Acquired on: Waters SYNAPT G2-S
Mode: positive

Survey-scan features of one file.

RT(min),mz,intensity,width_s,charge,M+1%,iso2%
4.30,123.044,3.3e2,59,-,-,-
4.30,429.239,2.7e2,33,-,-,-
4.35,223.132,1.5e3,44,-,-,-
4.35,105.070,1.4e3,20,-,-,-
4.35,249.148,1.3e3,25,-,-,-
4.35,209.115,1.2e3,20,-,-,-
4.35,143.086,1.1e3,28,-,-,-
4.35,591.164,1.1e3,12,-,-,-
4.35,141.018,1.0e3,33,-,-,-
4.35,219.137,1.0e3,20,-,-,-
4.35,199.076,9.3e2,28,-,-,-
4.35,229.154,8.6e2,15,-,-,-
4.35,152.033,7.2e2,28,-,-,-
4.35,171.082,7.0e2,33,-,-,-
4.35,183.114,6.3e2,33,-,-,-
4.35,201.128,5.7e2,28,-,-,-
4.35,211.110,5.2e2,48,-,-,-
4.35,187.112,4.9e2,31,-,-,-
4.35,281.135,4.9e2,28,-,-,-
4.35,207.138,3.7e2,69,-,-,-
4.35,203.143,2.7e2,33,-,-,-
4.43,301.162,1.1e3,25,-,-,-
4.43,163.112,1.1e3,33,-,-,-
4.43,407.106,1.1e3,36,-,-,-
4.43,165.127,7.7e2,28,-,-,-
4.43,301.075,6.6e2,48,-,-,-
4.43,181.122,4.9e2,28,-,-,-
4.43,128.062,4.8e2,48,-,-,-
4.43,261.112,4.0e2,28,-,-,-
4.43,279.159,3.5e2,31,-,-,-
4.43,226.159,2.0e2,48,-,-,-
4.49,211.133,1.4e3,12,-,-,-
4.49,175.112,1.2e3,20,-,-,-
4.49,157.101,6.3e2,33,-,-,-
4.49,209.929,4.5e2,72,-,-,-
4.49,185.133,2.7e2,25,-,-,-
4.55,221.117,1.3e3,15,-,-,-
4.55,159.957,1.2e3,109,-,-,-
4.55,126.972,1.0e3,146,-,-,-
4.55,142.967,7.1e2,128,-,-,-
4.55,213.922,2.6e2,52,-,-,-
4.55,194.927,2.2e2,39,-,-,-
4.63,392.135,1.3e3,33,-,-,-
4.63,387.162,5.4e2,31,-,-,-
4.63,159.080,5.1e2,28,-,-,-
4.63,138.964,2.5e2,67,-,-,-
4.63,125.072,2.2e2,44,-,-,-
4.68,236.938,7.7e2,92,-,-,-
4.68,239.059,5.9e2,24,-,-,-
4.68,233.113,4.8e2,64,-,-,-
4.76,356.243,5.5e2,20,-,-,-
4.76,317.118,3.6e2,36,-,-,-
4.76,302.081,2.3e2,41,-,-,-
4.76,288.921,2.2e2,49,-,-,-
4.82,486.231,5.6e2,44,1,48,-
4.82,213.110,4.5e2,31,-,-,-
4.82,145.065,2.5e2,31,-,-,-
4.90,413.145,9.5e2,35,-,-,-
4.90,184.885,3.9e2,120,-,-,-
4.90,103.956,3.6e2,76,-,-,-
4.90,112.967,2.9e2,48,-,-,-
4.90,129.015,2.7e2,36,-,-,-
4.90,471.179,2.6e2,16,-,-,-
4.90,195.088,2.4e2,24,-,-,-
4.90,414.254,2.0e2,33,-,-,-
4.96,177.055,1.4e3,20,-,-,-
4.96,163.112,1.1e3,16,-,-,-
4.96,461.105,1.0e3,20,-,-,-
4.96,131.086,9.9e2,28,-,-,-
4.96,173.096,7.5e2,24,-,-,-
4.96,245.117,5.2e2,20,-,-,-
4.96,161.061,4.6e2,23,-,-,-
5.01,476.248,1.1e3,15,-,-,-
5.01,121.101,9.4e2,24,-,-,-
5.01,181.086,8.9e2,28,-,-,-
5.01,250.901,3.5e2,56,-,-,-
5.01,427.152,3.4e2,24,-,-,-
5.01,145.930,2.9e2,44,-,-,-
5.01,166.933,2.9e2,41,-,-,-
5.09,125.987,1.2e3,64,-,-,-
5.09,385.147,1.1e3,24,-,-,-
5.09,112.956,9.9e2,112,-,-,-
5.09,218.928,9.5e2,104,-,-,-
5.09,245.895,9.3e2,28,-,-,-
5.09,192.949,5.3e2,48,-,-,-
5.09,102.014,5.2e2,160,-,-,-
5.09,250.898,4.8e2,36,-,-,-
5.09,245.076,4.2e2,59,-,-,-
5.09,196.912,3.3e2,56,-,-,-
5.09,192.924,2.7e2,28,-,-,-
5.09,227.883,2.5e2,49,-,-,-
5.09,287.915,2.4e2,41,-,-,-
5.09,247.892,1.9e2,60,-,-,-
5.15,268.910,1.3e3,72,-,-,-
5.15,151.923,1.2e3,79,-,-,-
5.15,303.170,9.9e2,24,-,-,-
5.15,130.967,9.2e2,69,-,-,-
5.15,141.959,9.1e2,209,-,-,-
5.15,136.931,8.9e2,153,-,-,-
5.15,191.940,8.5e2,24,-,-,-
